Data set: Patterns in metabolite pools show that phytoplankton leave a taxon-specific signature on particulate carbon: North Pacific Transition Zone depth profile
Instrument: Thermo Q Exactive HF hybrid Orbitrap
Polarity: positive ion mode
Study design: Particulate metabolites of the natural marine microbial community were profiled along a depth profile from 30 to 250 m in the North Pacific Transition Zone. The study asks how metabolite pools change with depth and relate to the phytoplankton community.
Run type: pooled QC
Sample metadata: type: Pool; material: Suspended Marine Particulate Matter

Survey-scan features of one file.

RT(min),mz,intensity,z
0.11,74.097,1.9e8,1
0.11,72.081,6.5e7,-
0.11,111.092,4.2e7,-
0.11,139.123,3.9e7,-
0.11,125.108,1.5e7,-
0.11,75.100,9.1e6,-
0.11,102.128,5.9e6,-
0.11,114.092,5.7e6,1
0.11,99.092,2.6e6,-
0.11,167.154,1.4e6,-
0.11,89.108,4.0e5,-
0.11,156.991,2.7e5,-
0.11,153.139,2.5e5,-
0.11,73.078,2.1e5,-
0.12,87.092,8.5e5,-
0.12,128.954,3.4e5,-
0.12,180.044,2.1e5,-
0.14,168.069,9.5e5,-
0.14,80.050,5.5e5,1
0.15,324.077,1.3e6,1
0.15,270.148,9.8e5,1
0.15,369.135,6.6e5,-
0.15,397.166,5.3e5,-
0.17,149.014,1.4e6,1
0.18,257.153,1.6e6,1
0.18,284.197,4.9e5,1
0.20,341.104,1.8e6,1
0.20,428.276,1.3e6,1
0.20,237.946,2.1e5,-
0.20,239.944,1.9e5,-
0.21,296.046,8.0e6,1
0.21,94.066,9.6e5,1
0.21,269.035,7.2e5,-
0.21,398.994,3.1e5,-
0.21,108.081,2.4e5,-
0.45,135.102,4.7e5,-
0.48,207.018,2.1e5,-
0.55,88.076,7.1e5,-
0.98,89.116,1.9e5,-
1.16,88.076,5.3e5,-
1.22,88.076,5.5e5,-
1.28,61.040,6.4e5,-
1.66,317.211,1.8e5,1
1.68,88.076,5.1e5,-
1.68,299.201,2.5e5,1
1.69,339.253,3.1e5,1
1.72,217.107,2.1e5,-
1.75,391.285,1.9e5,1
1.77,163.133,2.2e5,-
1.82,171.149,2.9e5,1
1.83,311.222,2.0e5,1
1.85,172.133,1.9e5,-
1.86,99.092,5.4e5,-
1.86,181.170,2.0e5,-
1.91,190.032,4.6e5,1
1.91,388.254,2.8e5,1
1.91,207.059,2.4e5,-
1.95,344.228,3.4e5,-
2.00,300.202,3.6e5,1
2.00,166.098,3.4e5,-
2.01,123.092,3.0e5,-
2.01,226.180,2.9e5,-
2.01,192.160,2.2e5,-
2.03,244.191,2.6e5,-
2.06,239.149,4.8e5,1
2.06,256.176,2.3e5,-
2.12,326.844,2.0e5,-
2.15,114.092,1.3e6,1
2.15,226.144,2.8e5,-
2.15,186.113,2.3e5,-
2.16,195.123,1.7e6,1
2.16,324.846,4.4e5,-
2.16,212.149,3.2e5,-
2.16,253.191,2.9e5,1
2.20,91.055,2.9e5,-
2.20,231.170,2.1e5,-
2.23,183.102,8.2e5,1
2.23,218.139,3.2e5,-
2.23,181.026,2.2e5,-
2.24,202.180,4.7e5,1
2.24,322.848,3.2e5,-
2.26,165.091,5.1e5,-
2.26,210.160,3.9e5,-
2.26,119.086,3.5e5,-
2.26,227.175,2.6e5,-
2.26,137.096,2.3e5,-
2.27,182.118,3.4e6,1
2.27,239.175,2.4e6,1
2.27,132.102,2.2e6,1
2.27,151.097,1.7e6,-
2.27,166.098,4.2e5,-
2.27,187.144,2.7e5,-
2.27,147.080,2.2e5,-
2.27,139.087,2.1e5,-
2.29,124.087,6.8e6,1
2.29,125.082,2.0e6,1
2.29,239.139,1.2e6,1
2.29,168.123,1.1e6,-
2.29,165.114,9.2e5,1
2.29,100.076,8.0e5,-
2.29,153.074,7.1e5,1
2.29,247.167,6.4e5,-
2.29,185.100,3.0e5,-
2.29,300.192,2.5e5,-
2.29,152.082,2.4e5,-
2.29,284.197,2.2e5,-
2.29,167.093,2.2e5,-
2.29,211.144,2.1e5,-
2.29,110.060,1.9e5,-
2.30,206.139,1.6e6,1
2.30,98.072,1.1e6,1
2.30,200.128,8.4e5,1
2.30,97.077,7.1e5,1
2.30,111.056,5.8e5,1
2.30,315.301,2.5e5,1
2.30,163.098,2.5e5,-
2.32,101.071,3.3e6,1
2.32,104.071,1.0e6,-
2.32,110.072,7.4e5,1
2.32,109.076,6.4e5,1
2.32,96.064,3.8e5,-
2.32,126.103,3.7e5,-
2.32,128.082,2.6e5,-
2.32,225.207,2.5e5,-
2.32,228.123,2.5e5,-
2.33,284.149,2.8e5,1
2.33,69.045,2.0e5,-
2.35,90.092,9.3e5,-
2.35,226.107,2.6e5,-
2.36,125.071,1.6e6,1
2.36,116.119,2.0e5,-
2.38,194.104,2.3e5,-
2.38,550.709,2.3e5,-
2.39,88.076,5.4e5,-
2.42,657.255,1.8e5,-
2.47,74.097,5.5e6,1
2.48,257.153,6.6e5,1
2.65,123.056,2.0e5,-
2.71,296.046,2.9e6,-
2.71,341.104,4.2e5,-
2.71,149.014,3.2e5,-
2.71,269.035,2.7e5,-
2.77,398.994,2.5e5,-
2.79,428.276,5.8e5,-
2.97,125.082,5.9e5,-
2.97,97.077,4.7e5,1
2.97,442.869,2.1e5,-
2.97,444.867,1.8e5,-
3.00,101.071,1.9e6,1
3.15,279.890,3.1e5,-
3.15,95.024,2.0e5,-
3.21,144.982,1.2e7,1
3.21,233.915,5.2e6,1
3.21,237.911,1.0e6,1
3.21,277.890,2.3e5,-
3.23,324.846,7.1e5,-
3.23,322.848,5.4e5,1
3.23,326.844,3.1e5,-
3.23,103.956,2.4e5,-
3.38,383.218,3.7e5,-
3.68,153.074,2.4e6,1
3.70,171.084,3.9e6,1
3.73,150.113,3.9e5,1
3.73,154.080,1.9e5,-
3.74,172.091,2.3e5,-
3.76,111.092,5.4e5,1
3.82,121.040,8.7e5,1
3.82,338.342,4.3e5,-
3.82,282.279,3.8e5,-
3.82,193.120,1.9e5,-
3.84,139.050,6.8e5,1
3.84,188.958,6.4e5,1
3.84,125.082,5.0e5,-
3.85,397.912,1.8e5,-
3.87,61.040,7.7e5,-
3.90,126.066,1.4e6,1
3.91,190.957,5.9e5,-
3.99,265.004,5.1e5,-
3.99,292.014,3.1e5,-
4.03,88.076,5.6e5,1
4.11,84.081,1.2e6,-
4.12,279.890,3.1e5,-
4.14,353.936,1.9e6,-
4.15,235.913,4.7e6,-
4.15,234.918,2.9e5,-
4.22,233.915,5.2e6,-
4.22,355.934,9.3e5,-
4.22,324.846,7.3e5,1
4.22,322.848,5.4e5,1
4.22,236.916,2.6e5,-
4.22,444.867,2.1e5,-
4.25,192.888,1.7e5,-
4.26,237.911,1.0e6,-
4.28,442.869,2.2e5,-
4.32,165.008,1.8e5,-
4.34,125.082,5.7e5,-
4.38,124.040,4.2e5,1
4.53,268.104,1.1e6,1
4.55,479.192,2.1e5,1
4.56,273.089,1.8e5,-
